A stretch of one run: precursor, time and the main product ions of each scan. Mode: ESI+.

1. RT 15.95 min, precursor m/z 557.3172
# >60%
169.0865
# 25-60%
288.1380; 103.0512; 69.0700
# 5-25%
539.1221; 502.2974; 428.1858; 336.0858; 218.1242; 187.1017; 125.0642; 111.0826

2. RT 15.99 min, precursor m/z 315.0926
# >60%
271.0954; 255.1142; 199.0654; 105.0714
# 25-60%
300.0602; 283.0554; 272.0561; 241.0904; 134.0282; 126.0261
# 5-25%
301.9717; 269.1152; 268.0234; 254.2093; 127.0713

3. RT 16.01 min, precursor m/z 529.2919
# >60%
362.1974; 233.1427; 142.0473
# 25-60%
482.2273; 456.2285; 428.2562; 390.1915; 376.9065; 374.2141; 311.1938; 279.1660; 259.0994; 251.1875; 225.1687; 197.1286; 191.1183; 191.0859; 171.1115; 166.0469; 154.0492; 149.1312; 146.0784; 131.0898; 100.0358; 95.0806
# 5-25%
410.2397; 250.0759; 126.0582

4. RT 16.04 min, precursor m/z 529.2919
# >60%
251.1790; 180.0651; 169.0788; 142.0468
# 25-60%
420.2096; 332.1537; 278.1685; 268.1253; 259.1040; 249.1704; 239.1712; 183.1153; 164.0275; 126.0485; 126.0170; 100.0432; 87.0418
# 5-25%
427.2392; 308.1331; 291.1713; 269.1888; 264.1551; 255.1674; 209.1352; 207.1188; 195.0755; 123.1111; 117.0727

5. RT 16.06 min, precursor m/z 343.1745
# >60%
296.1276; 245.1097; 147.1120; 69.0557
# 25-60%
239.1725
# 5-25%
185.0361

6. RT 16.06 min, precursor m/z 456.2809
# >60%
201.1082
# 25-60%
245.1358; 171.0948; 121.0622; 89.0194
# 5-25%
289.1618; 270.1662; 215.1246; 202.9940; 195.1108; 125.0955
# <5%
245.3066

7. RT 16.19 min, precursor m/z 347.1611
# >60%
255.1060
# 25-60%
297.1284; 253.1307; 252.1070; 238.0842
# 5-25%
270.1096; 269.1246; 258.7584; 254.1041; 225.0783; 216.0860; 198.0854; 114.0768; 113.0567

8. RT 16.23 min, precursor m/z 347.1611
# >60%
255.1149
# 25-60%
286.1128; 172.0740
# 5-25%
269.1153; 253.1357; 227.1149; 226.0952; 225.0665; 184.0677; 170.0959; 157.1034; 111.1150
# <5%
297.1044; 240.0879

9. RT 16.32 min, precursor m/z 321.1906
# >60%
215.1327
# 25-60%
197.1167
# 5-25%
89.0573; 83.0858

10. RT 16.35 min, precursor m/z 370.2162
# >60%
267.1547
# 25-60%
185.0984; 127.0302; 81.0679; 57.0726
# 5-25%
326.9589; 326.2302; 283.1483; 267.7467; 249.1329; 184.0825; 182.1064; 171.0171; 154.0486; 135.1054; 129.0410
# <5%
60.0800

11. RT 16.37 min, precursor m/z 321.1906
# >60%
215.1240
# 5-25%
259.0340; 197.1073; 153.0857; 99.0438
# <5%
172.0712

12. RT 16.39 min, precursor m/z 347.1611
# >60%
255.1030
# 25-60%
238.0788
# 5-25%
297.1324; 269.1278; 267.1144; 254.1134; 240.0890; 227.1080; 210.0878; 131.0749
# <5%
161.0682

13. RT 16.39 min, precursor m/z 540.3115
# >60%
201.1098
# 25-60%
496.2372; 245.1360; 215.1149; 172.0690; 139.0768; 111.0783; 109.0980
# 5-25%
375.1964; 361.1283; 331.2586; 303.1812; 276.1225; 217.1469; 213.2326; 153.0852; 136.9439; 111.0365; 69.0296
# <5%
215.1580; 209.8205; 83.8789

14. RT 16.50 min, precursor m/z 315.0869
# >60%
315.0837
# 25-60%
255.0717; 125.0907; 85.0619; 69.0667
# 5-25%
301.9485; 300.0603; 279.7122; 244.0786; 243.0623; 236.2001; 225.1789; 220.9829; 185.0919
# <5%
272.0841; 80.0565

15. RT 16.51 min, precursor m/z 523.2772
# >60%
201.1111
# 25-60%
282.0497; 97.0611
# 5-25%
335.1454; 328.2185; 232.8953; 185.0911; 125.0666; 113.0666; 98.0635; 87.0392; 84.0910
# <5%
272.1126; 111.0730

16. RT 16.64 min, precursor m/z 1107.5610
# >60%
187.1472; 141.0176
# 25-60%
587.3896; 424.0097; 215.1720; 203.1386; 189.1582; 119.0827; 111.0784; 61.0309
# 5-25%
602.1193; 421.3450; 411.3683; 409.3323; 403.3210; 293.2372; 263.1943; 233.1950; 227.1744; 219.1697; 191.1839; 175.1516; 169.1578; 149.1280; 147.1138; 137.1340; 112.9052; 85.1030

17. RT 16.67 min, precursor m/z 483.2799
# >60%
201.1101
# 25-60%
89.0567
# 5-25%
245.1388; 183.0995; 149.0587; 147.0370; 139.0741; 121.0619; 112.0807; 95.0532; 83.0854; 73.0255
# <5%
177.1092; 155.0983

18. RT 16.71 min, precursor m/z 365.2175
# >60%
215.1281
# 5-25%
259.1503; 125.0924; 109.0999; 107.0826

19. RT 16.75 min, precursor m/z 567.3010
# >60%
201.1076
# 25-60%
125.0609; 114.1084
# 5-25%
340.1035; 312.1359; 290.0843; 194.0987; 192.0565; 183.1026; 109.1039; 95.0799; 83.0821; 55.0512
# <5%
464.2289

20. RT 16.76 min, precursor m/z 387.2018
# >60%
387.2023
# 25-60%
217.1075; 181.0915; 125.0625
# 5-25%
378.1058; 204.1440; 203.1306; 177.1019; 127.0717; 121.0996

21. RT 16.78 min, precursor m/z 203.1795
# >60%
189.0987; 95.0827
# 25-60%
188.1518; 147.1132; 121.0948; 105.0685; 83.0820; 81.0669
# 5-25%
135.1155; 133.0934; 123.1171; 93.0658
# <5%
159.1158

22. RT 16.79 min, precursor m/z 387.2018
# >60%
387.2007
# 5-25%
309.1203; 237.1517; 156.0409; 93.0722
# <5%
111.0772

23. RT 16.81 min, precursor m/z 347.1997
# >60%
255.1092; 215.1279
# 25-60%
284.1111; 269.1023; 238.0847; 197.1139; 184.1029
# 5-25%
297.1367; 285.1255; 259.1537; 247.1651; 242.1014; 241.1248; 209.8383; 166.1203; 105.0720
# <5%
225.9420

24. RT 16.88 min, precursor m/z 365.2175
# >60%
215.1259
# 5-25%
215.0611; 197.1124; 133.0842; 125.1026; 55.0561
# <5%
303.1811; 212.1327

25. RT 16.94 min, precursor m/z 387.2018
# >60%
327.1722; 252.0768; 96.9968
# 5-25%
367.3206

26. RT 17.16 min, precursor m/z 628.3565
# >60%
201.1110
# 25-60%
155.1049
# 5-25%
345.1000; 311.7099; 245.1313; 215.1261; 203.0452; 173.0590; 133.0841; 132.0628; 69.0874
# <5%
202.8250; 183.1034

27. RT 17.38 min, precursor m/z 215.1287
# >60%
135.0756; 125.1151; 97.1003

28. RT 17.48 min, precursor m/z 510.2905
# >60%
215.1243
# 25-60%
197.1179; 83.0874; 69.0333
# 5-25%
491.2623; 389.2223; 376.1509; 290.0946; 264.0416; 259.1529; 243.1702; 218.1011; 216.8770; 213.1621; 199.1312; 195.1031; 180.1029; 178.1285; 165.0676; 99.0422; 85.0289; 83.0499; 73.0225; 59.0705; 59.0452
# <5%
371.1210; 219.1535; 155.0656

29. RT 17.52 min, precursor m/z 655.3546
# >60%
201.1092
# 25-60%
271.1460; 227.1250; 215.1333; 183.0996; 88.0412; 87.0459; 83.0455
# 5-25%
537.1450; 303.1723; 245.1340; 183.1902; 125.0633; 111.0792
# <5%
537.1967

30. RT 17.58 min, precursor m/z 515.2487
# >60%
515.2438
# 5-25%
511.9450; 322.1028; 322.0596; 216.1253; 185.1058; 141.0736
# <5%
512.9735; 399.1913; 398.2249; 223.1188; 211.0744; 186.1488; 155.1031; 137.0591

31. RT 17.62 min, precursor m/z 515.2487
# >60%
515.2469
# 5-25%
446.2598; 380.0272; 241.1087; 216.1295; 125.0952; 53.0776
# <5%
513.4553; 489.1950; 376.1902; 235.0336; 216.1680; 111.0371; 60.0822

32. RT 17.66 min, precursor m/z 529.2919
# >60%
286.1033; 251.1743; 249.1611; 239.1771; 183.1056
# 25-60%
334.1730; 324.1349; 320.1508; 306.1544; 287.1880; 269.1920; 263.1848; 259.1373; 245.1489; 202.1095; 199.1125; 195.1126; 171.1111; 169.0930; 100.0377; 96.0426
# 5-25%
390.2131; 360.2190; 335.2180; 256.1308; 140.0696; 121.1257; 85.0643

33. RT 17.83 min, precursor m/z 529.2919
# >60%
392.2242; 288.0733; 269.1919; 142.0496
# 25-60%
476.2161; 316.1345; 310.1421; 254.1100; 251.1743; 231.0719; 202.0867; 183.0785; 154.0461; 150.0560; 99.0437; 95.0841; 93.0666; 89.0566
# 5-25%
494.2545; 472.3318; 420.2125; 385.2075; 384.1520; 374.1985; 362.2088; 345.1797; 167.0870; 145.0929

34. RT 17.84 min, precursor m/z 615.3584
# >60%
201.1068; 89.0611
# 25-60%
119.0828
# 5-25%
539.4550; 525.1725; 516.2338; 446.2060; 349.1568; 302.2520; 181.1203; 162.1304; 111.0738
# <5%
201.9483

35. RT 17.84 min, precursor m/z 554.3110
# >60%
215.1251
# 5-25%
273.1715; 267.1335; 259.1501; 197.1150; 193.0617; 155.0632; 111.0441; 89.0562; 69.0327
# <5%
491.0353; 423.1172; 216.9790

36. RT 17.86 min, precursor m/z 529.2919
# >60%
289.1797; 269.1871; 167.0888
# 25-60%
434.2267; 403.1991; 339.2021; 321.1723; 239.1790; 233.1195; 198.1464; 181.0990; 171.1236; 164.0372; 145.1031; 133.0591
# 5-25%
494.2642; 464.2314; 412.2409; 315.1190; 291.1719; 275.1567; 249.1569; 197.0927; 175.1058; 163.0395; 99.0791; 93.0672; 70.0641

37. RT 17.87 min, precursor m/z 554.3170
# >60%
215.1275
# 5-25%
509.3028; 303.1773; 259.1418; 243.1304; 211.1146; 185.0958; 179.1035; 173.0889; 121.0907; 111.0438; 99.0448
# <5%
502.2320; 263.1168; 256.9527; 161.0896

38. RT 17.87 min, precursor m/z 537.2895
# >60%
215.1279
# 25-60%
83.0863
# 5-25%
216.9580; 173.0816; 168.0759; 165.1234; 159.1210; 135.0815; 125.0944; 103.0339; 99.0416; 97.0950; 88.9496
# <5%
85.0263

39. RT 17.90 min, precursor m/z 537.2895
# >60%
215.1278
# 5-25%
451.1672; 303.1786; 259.1536; 197.1159; 174.1441; 125.0917; 123.0769; 111.0419; 97.0979; 87.0455; 83.0496
# <5%
111.0786; 109.1047; 55.0158

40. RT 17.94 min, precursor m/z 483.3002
# >60%
127.0295
# 25-60%
439.3076; 380.2330
# 5-25%
445.0787; 439.1740; 378.3463; 364.2068; 111.0388
# <5%
381.1471

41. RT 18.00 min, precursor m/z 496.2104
# >60%
285.1204
# 25-60%
255.1108; 243.1148; 230.1389; 226.0879; 224.1194; 152.0700; 69.0725
# 5-25%
434.1734; 426.3336; 387.1553; 364.1666; 268.0901; 254.0856; 228.0941; 227.1172; 227.0836; 194.0883; 187.1455; 175.0749; 166.0855; 162.0854; 127.0728; 122.1000; 122.0616
# <5%
333.1625; 240.0911

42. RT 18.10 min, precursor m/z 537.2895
# >60%
215.1280
# 25-60%
259.1491; 125.0914; 99.0422; 69.0384
# 5-25%
387.1888; 345.1782; 285.0945; 263.0864; 257.3215; 215.9373; 173.1044; 171.1019; 133.0833; 111.0389; 109.0945; 97.1063; 93.0302; 89.0573; 83.0495; 81.9157; 81.0683; 79.0531
# <5%
293.0890; 81.0313

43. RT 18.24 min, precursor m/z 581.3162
# >60%
215.1259
# 5-25%
213.1429; 197.1078; 177.1063; 125.0910; 113.0344; 99.0436; 97.1108; 93.0685; 83.0498; 69.0312; 59.0527; 55.0555
# <5%
475.1242

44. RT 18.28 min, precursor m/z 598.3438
# >60%
215.1251
# 5-25%
545.3014; 287.1559; 259.1538; 137.0575; 117.0687; 111.0444; 87.0463; 69.0330
# <5%
107.0911; 79.0547

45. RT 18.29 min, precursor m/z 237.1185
# >60%
205.0846; 187.0750
# 25-60%
165.0504; 59.0506
# 5-25%
137.0995; 133.0734; 105.0334
# <5%
188.0041

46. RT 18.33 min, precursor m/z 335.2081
# >60%
229.1370
# 25-60%
121.1031
# 5-25%
97.0640

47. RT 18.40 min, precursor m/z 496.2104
# >60%
285.1235; 243.1097
# 25-60%
152.0686
# 5-25%
478.2087; 310.1284; 301.1269; 259.1063; 257.1215; 242.1131; 198.1006; 125.0917; 81.0691
# <5%
255.1272; 255.1030; 136.0699

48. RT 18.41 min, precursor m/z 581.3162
# >60%
215.1271
# 25-60%
125.0944
# 5-25%
581.3195; 329.1980; 303.1714; 259.1641; 257.1277; 215.8540; 197.1167; 151.1113; 143.0829; 111.0412; 109.1009; 107.0873; 103.0343; 99.0473; 98.1364; 97.0954; 89.0524; 87.0438; 69.0317; 59.0454
# <5%
220.0132; 205.0172; 153.0855

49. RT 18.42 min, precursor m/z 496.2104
# >60%
285.1247
# 25-60%
242.1052; 242.0663
# 5-25%
419.4382; 406.1530; 401.1596; 303.1281; 301.1178; 283.1020; 255.1101; 244.1980; 243.1089; 228.0730; 226.0874; 215.1176; 194.0781; 166.0817
# <5%
243.7915; 195.0824

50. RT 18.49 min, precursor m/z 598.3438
# >60%
215.1257
# 25-60%
287.1099; 259.1532
# 5-25%
480.2182; 391.1323; 301.1651; 241.1315; 119.0816; 111.0472; 89.0546; 84.0503
# <5%
433.2270; 431.2206; 272.0746

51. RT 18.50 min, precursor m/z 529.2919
# >60%
215.1261
# 25-60%
421.2087; 294.1099; 284.1190; 273.1599; 155.0794; 87.0409
# 5-25%
393.1633; 345.1529; 295.1963; 281.1900; 281.0386; 260.0158; 255.0997; 251.1895; 248.0821; 229.1524; 216.1346; 212.1144; 208.1259; 197.1360; 181.1040; 169.0993; 151.0730; 121.0981; 103.0324; 81.0700; 79.0485

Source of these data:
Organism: Streptomyces sp.
Acquired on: 6530A Q-TOF LC/MS
Run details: strain: KL111A; latitude and longitude as deposited: 18.06 N, 89.48 W
Data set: Mexican Actinobacterial Isolates
Tags: Streptomyces, Nocardia, Natural products
